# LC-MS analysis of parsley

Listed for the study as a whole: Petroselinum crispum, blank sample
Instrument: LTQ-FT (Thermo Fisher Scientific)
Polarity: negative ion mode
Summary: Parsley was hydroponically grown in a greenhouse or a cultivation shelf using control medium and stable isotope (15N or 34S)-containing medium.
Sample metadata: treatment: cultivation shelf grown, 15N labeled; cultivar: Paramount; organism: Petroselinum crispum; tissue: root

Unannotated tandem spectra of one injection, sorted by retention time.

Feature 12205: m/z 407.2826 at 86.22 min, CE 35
343.3311 = 7
389.3774 = 100

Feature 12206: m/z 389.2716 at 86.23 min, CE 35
342.7982 = 5
345.2402 = 3
371.3447 = 100
372.3412 = 13
373.3562 = 14

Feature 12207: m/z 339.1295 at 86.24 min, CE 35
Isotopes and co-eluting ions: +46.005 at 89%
161.0384 = 8
182.9907 = 12
199.1396 = 3
207.1924 = 100
233.1306 = 3
295.1511 = 15
311.3774 = 5
321.3510 = 83
323.3228 = 22

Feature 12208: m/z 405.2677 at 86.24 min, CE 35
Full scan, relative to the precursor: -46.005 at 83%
341.3967 = 39
343.6762 = 5
359.2038 = 72
361.1096 = 14
386.7372 = 15
387.4653 = 100

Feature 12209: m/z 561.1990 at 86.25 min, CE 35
223.2313 = 4
293.0579 = 3
423.4716 = 4
427.4510 = 5
445.3412 = 7
447.4123 = 3
489.3395 = 5
493.5455 = 12
501.3468 = 8
507.5002 = 7
511.7252 = 3
512.9954 = 4
515.0569 = 100
515.8066 = 5
525.1863 = 7
531.1430 = 3
543.7244 = 16

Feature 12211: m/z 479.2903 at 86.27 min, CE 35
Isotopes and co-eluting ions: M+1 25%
281.2745 = 100

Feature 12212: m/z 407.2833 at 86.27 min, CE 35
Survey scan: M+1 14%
343.2719 = 6
389.3640 = 100

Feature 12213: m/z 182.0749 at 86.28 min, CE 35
58.9155 = 3
90.0044 = 13
100.9413 = 15
101.9809 = 28
113.9990 = 5
115.9609 = 4
118.9660 = 14
119.9866 = 23
131.8659 = 8
144.0813 = 8
149.8368 = 13
161.9584 = 8
163.0759 = 4
164.0498 = 100

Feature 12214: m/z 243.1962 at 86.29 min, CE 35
112.9849 = 8
124.9662 = 4
175.0725 = 15
181.1929 = 10
183.0480 = 9
184.8251 = 5
197.1559 = 100
198.0749 = 8
200.2420 = 10
215.2387 = 11
223.2374 = 15
225.1191 = 23
226.1282 = 22
227.2268 = 11

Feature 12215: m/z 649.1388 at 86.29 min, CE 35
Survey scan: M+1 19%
240.9857 = 9
261.2670 = 10
308.2918 = 51
353.3018 = 31
379.4653 = 14
390.2344 = 17
438.1058 = 12
441.3563 = 8
455.5208 = 19
465.3880 = 9
485.0946 = 24
505.4896 = 37
520.2894 = 38
533.5665 = 21
574.9219 = 39
587.1468 = 11
602.5903 = 100
603.2123 = 34
604.4935 = 95
605.4417 = 98
606.2609 = 8
606.9597 = 16
613.4061 = 32
630.5277 = 43
631.5529 = 17
633.8348 = 19
634.5764 = 7
635.7545 = 21

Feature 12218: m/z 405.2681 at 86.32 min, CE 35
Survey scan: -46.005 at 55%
256.2147 = 4
341.2775 = 47
359.3399 = 63
360.3181 = 5
361.4340 = 16
373.2332 = 14
387.2500 = 100
389.4290 = 11
391.0999 = 4

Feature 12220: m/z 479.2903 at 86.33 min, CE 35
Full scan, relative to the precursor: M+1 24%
281.3128 = 100
282.2986 = 35

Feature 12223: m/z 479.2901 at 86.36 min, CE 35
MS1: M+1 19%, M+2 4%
281.2803 = 100

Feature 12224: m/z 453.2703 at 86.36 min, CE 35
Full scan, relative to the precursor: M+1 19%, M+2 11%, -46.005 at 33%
174.9219 = 6
407.3526 = 100
435.0330 = 3

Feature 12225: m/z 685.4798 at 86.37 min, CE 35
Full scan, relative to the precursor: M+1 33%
255.2693 = 28
279.2719 = 100
423.4277 = 17
429.0144 = 4
639.4786 = 7
658.1793 = 5

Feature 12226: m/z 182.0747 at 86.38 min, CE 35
59.0336 = 3
88.8881 = 17
89.8848 = 12
101.0464 = 15
101.9859 = 29
113.0356 = 3
114.0484 = 7
118.8632 = 11
119.9541 = 24
130.9595 = 4
131.9979 = 14
144.0371 = 11
149.9379 = 9
161.9200 = 8
163.9898 = 100

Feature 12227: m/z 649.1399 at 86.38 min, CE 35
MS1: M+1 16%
257.1165 = 6
273.2103 = 7
276.1018 = 8
295.0587 = 27
380.6500 = 15
429.4087 = 7
444.9398 = 9
460.1641 = 7
465.2570 = 12
508.2286 = 5
517.5506 = 9
525.4385 = 13
546.9904 = 7
550.6144 = 7
561.1777 = 9
575.1389 = 6
582.9957 = 11
587.9278 = 30
589.1472 = 23
602.2187 = 7
603.2345 = 15
605.3178 = 100
612.3843 = 36
613.5361 = 27
626.7346 = 7
630.4114 = 16
631.5714 = 16
633.6697 = 13

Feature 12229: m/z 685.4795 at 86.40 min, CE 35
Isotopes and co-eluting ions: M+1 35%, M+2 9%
255.3017 = 17
279.3158 = 100
423.3134 = 10
556.7753 = 3
633.5540 = 4
639.0930 = 4
641.6135 = 4
667.2469 = 4

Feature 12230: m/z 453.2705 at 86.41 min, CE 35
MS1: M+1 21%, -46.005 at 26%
174.9895 = 8
407.3523 = 100
409.3505 = 3
435.2368 = 4

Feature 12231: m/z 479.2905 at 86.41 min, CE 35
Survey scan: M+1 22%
281.3162 = 100

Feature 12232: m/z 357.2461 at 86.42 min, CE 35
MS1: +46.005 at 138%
215.1362 = 4
229.1585 = 6
243.1534 = 6
257.2494 = 4
285.2295 = 7
287.3401 = 4
297.3214 = 5
299.3166 = 7
311.2778 = 6
313.2684 = 13
315.1974 = 4
323.3503 = 14
339.2589 = 100
341.3260 = 11

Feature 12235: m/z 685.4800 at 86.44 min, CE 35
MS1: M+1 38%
255.2534 = 31
279.2711 = 100
423.3310 = 13
639.0249 = 3
667.1843 = 3
668.3217 = 3

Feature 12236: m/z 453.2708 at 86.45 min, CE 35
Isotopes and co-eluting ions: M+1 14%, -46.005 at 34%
175.0243 = 5
255.2687 = 6
355.3596 = 4
407.3604 = 100
409.3449 = 3
435.0620 = 3

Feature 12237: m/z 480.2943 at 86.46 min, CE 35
281.2608 = 100
282.3314 = 27

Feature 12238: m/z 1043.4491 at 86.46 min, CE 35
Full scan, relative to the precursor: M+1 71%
329.1963 = 32
379.4244 = 6
414.4678 = 16
473.5390 = 14
489.3869 = 15
491.4218 = 31
497.1965 = 6
499.1756 = 14
509.1454 = 15
525.2611 = 18
543.2489 = 64
687.5974 = 10
707.3138 = 8
712.7418 = 37
738.2322 = 14
741.4211 = 31
753.5421 = 8
757.1323 = 9
767.3912 = 26
783.2513 = 9
785.1646 = 100
801.3339 = 75
893.5115 = 11
929.4725 = 7
955.6653 = 20
970.0079 = 16
986.1100 = 10
1035.2249 = 26

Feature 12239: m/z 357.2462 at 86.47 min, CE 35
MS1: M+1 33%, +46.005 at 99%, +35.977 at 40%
215.0876 = 7
229.1174 = 5
243.1828 = 3
257.2780 = 7
271.2116 = 6
285.2391 = 12
299.3314 = 4
311.1970 = 3
313.2566 = 12
315.2907 = 5
323.3755 = 13
329.2383 = 6
339.2543 = 100
341.3503 = 10

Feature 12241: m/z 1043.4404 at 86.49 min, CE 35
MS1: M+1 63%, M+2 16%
315.2872 = 7
447.3031 = 15
490.2328 = 6
522.4536 = 6
525.2162 = 8
543.2723 = 100
611.4598 = 16
651.5386 = 12
685.5370 = 8
689.4998 = 8
705.3722 = 8
707.3401 = 8
723.5565 = 16
741.2872 = 34
757.4692 = 12
767.0441 = 19
783.4788 = 7
785.3632 = 83
800.5249 = 20
801.4659 = 63
877.7538 = 5
901.0969 = 11
953.8318 = 6
965.2245 = 10
999.7925 = 10
1008.1338 = 7
1016.7958 = 6
1027.3573 = 11

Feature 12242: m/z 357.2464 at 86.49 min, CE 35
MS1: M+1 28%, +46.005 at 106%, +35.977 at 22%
187.0578 = 3
201.0768 = 3
215.0838 = 4
229.1259 = 4
243.1756 = 3
257.1862 = 6
271.2391 = 3
285.2354 = 6
297.3372 = 7
299.3716 = 4
311.1452 = 4
313.1801 = 10
323.3993 = 15
329.2697 = 4
339.2797 = 100
341.3365 = 11

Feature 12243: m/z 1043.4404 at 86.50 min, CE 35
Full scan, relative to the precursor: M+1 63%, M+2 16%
420.1527 = 7
457.3429 = 9
458.1963 = 9
491.2401 = 43
492.2481 = 8
509.3485 = 28
525.0810 = 30
543.1548 = 20
544.3945 = 33
632.4042 = 14
651.6639 = 14
707.7650 = 18
713.7209 = 9
739.3785 = 12
757.2483 = 23
758.0862 = 26
768.5412 = 7
785.4438 = 62
786.3730 = 61
801.3496 = 15
802.2820 = 100
879.5880 = 6
911.2450 = 14
967.8345 = 13
984.9062 = 22
997.9459 = 11
1000.4374 = 35
1029.9351 = 6

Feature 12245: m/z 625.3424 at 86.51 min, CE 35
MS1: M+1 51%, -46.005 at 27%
217.2067 = 10
257.2834 = 12
311.0922 = 6
437.3668 = 22
453.2785 = 7
457.0670 = 6
471.3387 = 7
487.2888 = 38
495.3214 = 22
497.4779 = 14
501.1553 = 19
504.2433 = 14
505.2166 = 68
510.5443 = 13
511.7615 = 9
532.3459 = 17
536.4449 = 13
541.2888 = 18
558.5424 = 8
579.0013 = 67
579.6121 = 100
581.5725 = 29
583.2900 = 7
602.3185 = 8
607.6778 = 12
608.4958 = 11
610.7183 = 29
623.6298 = 20

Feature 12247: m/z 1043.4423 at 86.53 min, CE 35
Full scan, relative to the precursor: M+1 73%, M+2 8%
379.3309 = 9
447.0387 = 9
474.8725 = 7
491.1817 = 16
509.1711 = 11
525.2253 = 20
542.3046 = 14
543.2045 = 46
573.4009 = 11
601.3837 = 7
611.3170 = 13
653.3986 = 8
712.3662 = 9
723.7690 = 8
740.2398 = 30
741.3301 = 71
751.4294 = 9
757.4711 = 29
767.5426 = 16
783.8015 = 9
785.1854 = 100
800.3000 = 13
801.2041 = 52
897.1648 = 17
905.6656 = 8
961.8870 = 11
999.4265 = 26
1025.5035 = 36

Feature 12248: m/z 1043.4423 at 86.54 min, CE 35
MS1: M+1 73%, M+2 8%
340.1749 = 10
492.3786 = 14
525.3934 = 41
526.2083 = 18
543.0573 = 44
544.2452 = 92
571.7238 = 11
620.1398 = 10
661.3934 = 17
690.5169 = 10
724.4861 = 10
740.3337 = 11
742.0941 = 16
757.2853 = 14
784.5325 = 21
785.3381 = 51
786.3792 = 100
801.2356 = 48
802.1864 = 38
913.4816 = 7
914.2430 = 9
918.2673 = 31
971.5842 = 20
974.3665 = 9
984.4167 = 14
1000.4924 = 34
1025.5865 = 13
1026.4834 = 43

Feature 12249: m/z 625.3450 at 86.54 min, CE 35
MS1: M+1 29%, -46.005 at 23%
327.3629 = 7
341.2185 = 6
391.4699 = 5
407.3563 = 5
433.3878 = 7
450.5476 = 6
451.8891 = 7
454.5399 = 4
461.1976 = 14
463.2369 = 6
487.3631 = 25
489.2836 = 7
493.1375 = 4
495.5399 = 7
497.3873 = 12
499.8302 = 4
505.3793 = 16
516.2843 = 10
517.5326 = 5
536.2918 = 5
552.8237 = 4
555.7682 = 6
557.1854 = 5
579.1987 = 100
580.5188 = 5
581.1639 = 6
589.7671 = 9
607.4951 = 25

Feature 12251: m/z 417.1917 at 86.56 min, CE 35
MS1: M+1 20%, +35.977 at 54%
185.0928 = 9
219.1762 = 5
222.7640 = 6
245.1992 = 6
246.9735 = 5
269.3110 = 70
273.2486 = 9
283.2309 = 8
285.2962 = 5
297.2357 = 17
299.2875 = 100
312.2720 = 7
313.0808 = 23
315.2629 = 6
325.3797 = 9
339.0670 = 22
343.3030 = 7
345.3881 = 9
355.2184 = 19
357.1999 = 38
370.6999 = 22
371.3586 = 24
373.3631 = 71
385.2726 = 22
389.2372 = 20
399.2772 = 79
400.3441 = 14
401.2914 = 14

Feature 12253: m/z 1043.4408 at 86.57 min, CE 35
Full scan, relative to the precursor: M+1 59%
412.0502 = 12
413.2339 = 16
491.4194 = 14
492.3384 = 12
509.5097 = 9
511.5737 = 10
525.0416 = 21
543.3325 = 60
544.4143 = 42
740.3361 = 14
741.3616 = 18
742.5934 = 20
757.2362 = 12
758.5938 = 9
766.4077 = 8
767.3238 = 12
769.5128 = 9
784.2545 = 18
785.2983 = 100
786.2375 = 95
801.3096 = 54
802.2737 = 52
851.7526 = 10
906.2023 = 9
999.5801 = 17
1005.4215 = 10
1025.6884 = 8
1026.4580 = 9

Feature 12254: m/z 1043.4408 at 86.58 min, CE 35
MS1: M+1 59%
447.0525 = 11
509.4244 = 12
526.1990 = 36
527.0630 = 21
543.1266 = 68
544.4550 = 56
545.3846 = 31
629.0703 = 12
656.3881 = 12
687.1643 = 9
709.6071 = 14
739.2593 = 8
741.2706 = 14
742.4305 = 12
743.3049 = 9
751.4392 = 10
758.2857 = 12
785.5842 = 40
786.3989 = 73
787.2351 = 100
802.2263 = 21
803.2378 = 36
930.8014 = 17
983.4458 = 14
993.7615 = 16
1012.6963 = 19
1027.5231 = 9
1030.2920 = 12

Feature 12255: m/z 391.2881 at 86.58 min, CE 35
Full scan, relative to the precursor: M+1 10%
243.1302 = 3
299.3427 = 11
303.1470 = 3
305.1029 = 6
327.2794 = 20
329.3572 = 3
345.2302 = 100
347.1960 = 11
359.3686 = 8
373.4262 = 79
374.3804 = 6
375.4141 = 9

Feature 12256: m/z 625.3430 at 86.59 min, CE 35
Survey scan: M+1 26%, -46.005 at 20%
333.1229 = 8
346.3182 = 5
368.0637 = 5
383.1172 = 4
395.3571 = 7
435.1236 = 3
461.2906 = 15
469.8456 = 11
487.3246 = 20
505.2426 = 11
523.6232 = 3
533.9573 = 4
546.8353 = 4
553.1339 = 4
557.3691 = 7
576.9636 = 5
579.2679 = 100
581.4290 = 14
582.2719 = 7
588.5363 = 5
592.5044 = 6
595.5436 = 8
607.0532 = 31
608.1212 = 21

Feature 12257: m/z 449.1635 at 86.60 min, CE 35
241.1705 = 6
259.2252 = 14
280.2911 = 25
281.2728 = 8
289.2496 = 13
295.2783 = 26
325.2059 = 6
327.3387 = 13
333.3234 = 12
343.1806 = 6
345.2205 = 7
357.2404 = 21
359.2399 = 10
369.2233 = 7
371.1307 = 80
373.2444 = 54
377.1895 = 14
387.1752 = 21
389.3578 = 15
393.4193 = 14
402.7840 = 6
403.4799 = 14
405.2148 = 88
415.2836 = 14
417.4227 = 20
430.5001 = 19
431.1921 = 100
432.3963 = 10

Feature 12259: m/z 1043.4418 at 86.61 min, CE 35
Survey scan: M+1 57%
380.2557 = 7
467.5206 = 7
491.1151 = 30
509.0712 = 20
525.2573 = 9
526.2264 = 19
543.2595 = 57
544.1779 = 24
545.1721 = 33
568.1342 = 6
584.4375 = 6
714.2734 = 8
741.4657 = 9
742.5793 = 12
743.5547 = 9
750.4512 = 6
768.3112 = 10
783.3476 = 17
784.3093 = 10
785.3123 = 31
786.3256 = 100
787.3130 = 35
801.2101 = 13
802.3029 = 36
803.4125 = 10
1000.4564 = 20
1001.5115 = 16
1026.6691 = 13

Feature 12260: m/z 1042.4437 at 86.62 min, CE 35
429.3714 = 28
474.6860 = 30
480.1028 = 21
508.0646 = 15
532.5978 = 19
541.8875 = 100
543.9318 = 18
548.1965 = 22
688.3945 = 28
748.4427 = 20
782.5243 = 49
784.1327 = 78
800.5366 = 27
818.4801 = 26
872.3912 = 35
913.2950 = 34
922.5378 = 17
932.0679 = 20
972.7001 = 43
973.4463 = 42
980.6038 = 32
981.2305 = 27
990.4952 = 32
998.7504 = 31
1006.3868 = 59
1008.4993 = 16
1009.7441 = 27
1024.5209 = 12

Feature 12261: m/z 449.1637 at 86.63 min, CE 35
241.0953 = 6
259.3082 = 10
279.2617 = 5
280.3200 = 24
281.2681 = 14
295.1545 = 9
325.2918 = 9
327.1599 = 7
331.2378 = 8
333.3063 = 14
343.2658 = 17
345.2532 = 12
357.2341 = 8
359.3448 = 22
371.1636 = 80
373.1880 = 27
375.3050 = 6
377.3942 = 15
387.1581 = 8
389.2007 = 18
393.4703 = 9
402.8877 = 8
405.2877 = 48
415.1961 = 5
417.1483 = 16
421.2394 = 10
430.9926 = 100
432.3911 = 9

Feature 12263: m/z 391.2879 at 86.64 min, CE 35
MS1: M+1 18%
225.2075 = 5
275.3147 = 7
301.1570 = 3
317.2622 = 4
345.2815 = 100
347.3340 = 18
355.2381 = 4
359.1026 = 8
372.7393 = 16
373.3881 = 82
374.4084 = 12
375.3531 = 11

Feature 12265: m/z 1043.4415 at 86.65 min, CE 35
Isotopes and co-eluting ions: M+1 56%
456.9002 = 15
491.1384 = 32
492.1299 = 13
509.3218 = 24
524.2426 = 14
525.2133 = 20
526.3103 = 53
543.2828 = 99
544.4280 = 94
545.3659 = 45
644.4879 = 13
741.3693 = 53
742.4785 = 48
743.3669 = 13
749.4258 = 16
768.4182 = 30
784.3074 = 37
785.2326 = 74
786.2755 = 100
787.3882 = 92
801.4257 = 85
802.4236 = 72
803.3834 = 27
907.5299 = 18
998.6643 = 16
1000.5190 = 40
1001.5912 = 23
1027.3812 = 31

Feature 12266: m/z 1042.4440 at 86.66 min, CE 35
460.4087 = 19
490.3545 = 46
507.4810 = 9
524.3830 = 5
533.2643 = 12
542.1915 = 86
543.3129 = 12
593.2399 = 6
671.3553 = 9
697.4564 = 54
729.2142 = 33
740.5500 = 41
766.3055 = 20
782.4218 = 67
783.3308 = 6
784.0922 = 100
800.3004 = 54
808.3334 = 6
877.6421 = 5
946.9113 = 15
965.0995 = 23
969.8572 = 11
973.3873 = 33
983.8927 = 8
998.4292 = 56
1023.9916 = 40
1038.7561 = 11

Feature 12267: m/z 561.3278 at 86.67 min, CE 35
416.4898 = 4
442.6548 = 4
457.1234 = 4
475.4271 = 6
476.1977 = 4
487.3714 = 8
501.0917 = 10
504.4353 = 5
515.2100 = 100
517.2690 = 10
518.1872 = 7
543.3702 = 18
546.3073 = 4

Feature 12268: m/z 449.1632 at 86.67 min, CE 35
259.1301 = 5
281.2746 = 9
287.2335 = 4
289.2786 = 6
294.1699 = 4
295.2264 = 11
299.3452 = 5
327.3321 = 6
329.3019 = 5
331.3264 = 5
333.1266 = 12
343.2164 = 12
345.2094 = 5
357.2829 = 5
359.4095 = 5
371.1785 = 47
373.2419 = 22
377.3430 = 13
387.2701 = 8
389.1989 = 17
392.6716 = 7
393.3430 = 12
405.2941 = 32
415.1379 = 10
417.3116 = 17
431.1059 = 100
431.8638 = 6
432.5201 = 6

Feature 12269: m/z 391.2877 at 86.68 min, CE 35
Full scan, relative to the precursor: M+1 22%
136.9567 = 3
250.9655 = 3
299.3265 = 16
315.2852 = 7
327.3524 = 12
329.1237 = 7
345.3450 = 84
347.3038 = 11
355.3528 = 7
359.1595 = 4
371.3717 = 4
372.3963 = 5
373.3376 = 100
374.3643 = 15
375.1870 = 10

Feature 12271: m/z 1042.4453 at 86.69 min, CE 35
381.2838 = 42
441.3137 = 17
456.4196 = 28
490.3017 = 15
508.1315 = 14
517.2464 = 32
524.4859 = 33
542.2367 = 88
674.4769 = 12
684.5262 = 12
686.0558 = 14
711.9065 = 41
713.3800 = 18
740.4530 = 83
762.7289 = 29
784.3994 = 96
787.3696 = 28
800.4764 = 100
848.4419 = 23
860.3379 = 17
901.3497 = 18
923.2677 = 24
925.1459 = 28
970.1393 = 22
988.6138 = 32
998.4346 = 46
1005.9814 = 15
1024.3135 = 20

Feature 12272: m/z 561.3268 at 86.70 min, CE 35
253.2200 = 4
279.3362 = 59
439.2919 = 4
514.7518 = 5
515.3521 = 100
517.4518 = 17
542.4925 = 3
543.2776 = 5

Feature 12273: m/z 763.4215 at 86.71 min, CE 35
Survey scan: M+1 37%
439.4225 = 5
457.4526 = 3
523.4435 = 5
525.3783 = 9
541.4547 = 8
565.4755 = 9
567.4432 = 14
617.5539 = 10
635.4471 = 28
701.3890 = 6
719.4733 = 100
745.4440 = 5
